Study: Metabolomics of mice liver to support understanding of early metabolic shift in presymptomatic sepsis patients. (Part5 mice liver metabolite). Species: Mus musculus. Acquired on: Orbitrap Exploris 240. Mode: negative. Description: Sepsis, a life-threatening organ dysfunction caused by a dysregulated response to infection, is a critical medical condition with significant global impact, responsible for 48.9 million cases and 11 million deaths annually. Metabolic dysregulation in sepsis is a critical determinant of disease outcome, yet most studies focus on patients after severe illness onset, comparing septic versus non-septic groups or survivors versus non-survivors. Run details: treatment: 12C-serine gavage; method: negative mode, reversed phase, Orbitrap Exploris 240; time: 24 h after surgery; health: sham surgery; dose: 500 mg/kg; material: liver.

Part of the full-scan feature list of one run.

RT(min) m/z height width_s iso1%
9.49 257.920 5.5e4 71 -
9.50 102.933 7.4e4 4 -
9.51 358.841 5.1e4 32 -
9.52 316.801 6.6e4 82 -
9.52 206.855 5.1e4 84 -
9.53 462.878 7.9e4 14 -
9.54 617.358 1.4e5 4 -
9.56 294.880 5.8e4 83 -
9.58 661.385 1.0e5 3 -
9.58 220.896 9.3e4 20 -
9.58 538.315 6.2e4 3 -
9.58 102.933 5.9e4 3 -
9.58 353.849 5.8e4 88 -
9.58 754.740 5.2e4 94 -
9.62 102.934 7.5e4 3 -
9.62 175.962 6.4e4 36 -
9.62 705.411 6.0e4 4 -
9.66 146.966 7.0e4 56 -
9.66 191.932 5.0e4 33 -
9.67 102.933 7.6e4 5 -
9.71 210.867 5.9e4 73 -
9.71 126.874 4.6e4 40 -
9.77 312.837 5.3e4 3 -
9.77 385.163 4.9e4 20 -
9.77 201.867 4.6e4 7 -
9.80 102.934 8.3e4 9 -
9.81 327.831 5.7e4 84 -
9.84 462.877 6.8e4 13 -
9.85 672.780 4.8e4 16 -
9.87 219.845 4.9e4 188 -
9.89 556.817 7.2e4 9 -
9.89 527.808 6.0e4 7 -
9.92 529.803 2.8e5 5 -
9.92 515.823 1.2e5 5 -
9.92 597.789 6.4e4 8 -
9.92 350.858 5.2e4 7 -
9.93 219.951 1.1e5 51 -
9.96 102.934 7.9e4 9 -
9.97 612.331 3.4e5 5 40
9.97 223.901 1.3e5 26 -
9.98 617.767 4.6e4 15 -
9.99 596.010 2.2e5 4 51
10.00 219.951 9.3e4 4 -
10.00 747.692 5.1e4 108 -
10.02 407.187 1.5e5 6 -
10.02 424.178 6.0e4 5 -
10.02 656.319 5.5e4 4 -
10.02 553.118 5.3e4 3 -
10.02 305.860 4.5e4 110 -
10.03 189.858 5.3e4 16 -
10.03 231.871 4.8e4 51 -
10.04 632.318 9.4e4 4 -
10.04 102.934 8.0e4 7 -
10.04 475.175 6.4e4 5 -
10.04 710.261 5.1e4 3 -
10.05 328.098 3.3e5 4 24
10.05 341.076 1.0e5 3 -
10.05 390.098 7.2e4 3 -
10.05 500.278 6.5e4 3 -
10.05 380.069 5.7e4 3 -
10.05 318.070 5.0e4 3 -
10.08 219.951 1.1e5 17 -
10.11 339.807 4.9e4 43 -
10.15 622.761 6.2e4 24 -
10.16 452.923 4.8e4 114 -
10.20 188.888 5.3e4 132 -
10.21 462.878 7.7e4 12 -
10.22 165.894 5.5e4 27 -
10.23 390.872 4.8e4 12 -
10.24 597.790 5.3e4 19 -
10.24 527.808 5.1e4 6 -
10.24 157.863 4.7e4 30 -
10.24 624.755 4.6e4 126 -
10.26 384.874 4.8e4 11 -
10.26 114.949 4.7e4 7 -
10.27 200.859 2.6e5 3 -
10.27 183.856 1.5e5 4 -
10.27 241.914 1.3e5 4 -
10.27 412.192 9.9e4 16 -
10.27 222.841 5.5e4 7 -
10.27 397.138 5.1e4 13 -
10.27 199.851 4.9e4 7 -
10.27 174.952 4.8e4 64 -
10.27 158.939 4.7e4 51 -
10.27 229.862 4.5e4 7 -
10.29 203.074 4.7e4 18 -
10.34 219.951 1.1e5 13 -
10.40 738.768 4.6e4 26 -
10.41 564.331 5.8e4 4 -
10.43 557.871 4.5e4 40 -
10.44 115.921 2.7e5 3 -
10.44 212.911 2.1e5 3 -
10.44 134.895 2.0e5 3 -
10.44 98.939 1.8e5 4 -
10.44 183.856 1.7e5 3 -
10.44 235.827 1.1e5 5 -
10.44 201.867 1.0e5 6 -
10.44 312.836 9.1e4 4 -
10.44 136.892 7.1e4 9 -
10.44 142.929 6.9e4 13 -
10.44 199.851 6.5e4 6 -
10.44 410.812 6.4e4 28 -
10.44 212.921 6.1e4 20 -
10.44 550.799 5.9e4 17 -
10.44 271.874 5.4e4 87 -
10.44 176.949 5.0e4 57 -
10.45 425.258 2.5e5 5 23
10.47 223.901 1.4e5 11 -
10.49 102.934 7.5e4 9 -
10.51 257.920 5.1e4 21 -
10.53 219.951 1.3e5 13 -
10.57 289.895 4.7e4 20 -
10.58 469.284 1.4e5 5 23
10.59 201.866 4.9e4 3 -
10.59 86.947 4.5e4 13 -
10.61 358.841 5.3e4 38 -
10.63 590.347 7.2e4 5 -
10.65 426.103 5.6e4 5 -
10.66 297.925 4.6e4 39 -
10.67 462.878 7.5e4 12 -
10.69 102.934 7.7e4 4 -
10.69 224.909 4.6e4 30 -
10.71 513.311 1.0e5 5 -
10.71 610.810 4.7e4 21 -
10.74 519.778 4.6e4 67 -
10.77 200.859 9.4e4 5 -
10.77 259.872 4.9e4 6 -
10.77 143.914 4.6e4 5 -
10.78 390.873 4.5e4 88 -
10.80 321.211 1.0e5 5 -
10.80 619.767 4.7e4 45 -
10.81 102.934 7.9e4 7 -
10.84 557.337 7.0e4 5 -
10.85 187.889 4.5e4 82 -
10.92 793.691 5.5e4 8 -
10.92 346.864 4.8e4 52 -
10.93 219.951 1.2e5 26 -
10.93 576.863 4.9e4 157 -
10.95 102.934 7.5e4 9 -
10.95 754.740 4.6e4 11 -
10.96 206.855 4.5e4 57 -
10.97 462.878 6.8e4 14 -
10.98 260.917 5.1e4 30 -
11.05 235.827 4.5e4 6 -
11.08 566.347 1.0e5 5 -
11.10 402.867 4.6e4 19 -
11.11 544.819 4.7e4 34 -
11.14 204.018 5.1e4 96 -
11.15 210.867 4.6e4 80 -
11.15 407.879 4.6e4 15 -
11.19 102.934 9.8e4 12 -
11.19 175.962 6.4e4 15 -
11.21 191.932 5.0e4 60 -
11.24 610.810 4.7e4 48 -
11.25 462.878 9.0e4 22 -
11.27 200.859 8.8e4 3 -
11.27 235.827 4.6e4 5 -
11.30 102.934 8.2e4 6 -
11.37 223.902 1.3e5 52 -
11.38 102.934 9.3e4 8 -
11.44 223.901 1.3e5 3 -
11.47 223.901 1.2e5 6 -
11.52 102.934 7.8e4 7 -
11.53 672.779 5.2e4 5 -
11.53 312.172 4.6e4 64 -
11.55 278.890 4.8e4 156 -
11.57 102.933 6.7e4 3 -
11.60 312.836 6.0e4 3 -
11.60 199.851 5.0e4 8 -
11.60 222.841 4.5e4 5 -
11.61 123.902 2.5e5 248 -
11.61 219.951 1.5e5 39 -
11.61 402.867 5.4e4 28 -
11.61 654.721 4.8e4 7 -
11.63 102.933 8.1e4 5 -
11.63 365.884 4.6e4 84 -
11.64 452.923 5.4e4 66 -
11.65 278.890 4.6e4 15 -
11.68 339.233 4.9e4 6 -
11.68 251.938 4.6e4 80 -
11.71 384.874 4.6e4 5 -
11.71 305.870 4.5e4 173 -
11.75 176.949 5.6e4 7 -
11.76 680.058 1.0e5 5 55
11.76 604.792 5.1e4 54 -
11.77 241.914 9.5e4 10 -
11.77 670.029 7.2e4 5 42
11.77 212.921 5.8e4 14 -
11.79 200.859 3.0e5 3 -
11.79 312.836 9.7e4 6 -
11.79 201.866 8.8e4 3 -
11.79 235.827 8.0e4 8 -
11.79 199.851 8.0e4 5 -
11.79 225.799 7.6e4 7 -
11.79 259.872 6.5e4 12 -
11.80 223.901 1.3e5 27 -
11.80 462.878 9.5e4 7 -
11.80 654.806 4.6e4 91 -
11.81 223.951 4.7e4 35 -
11.82 489.826 4.7e4 50 -
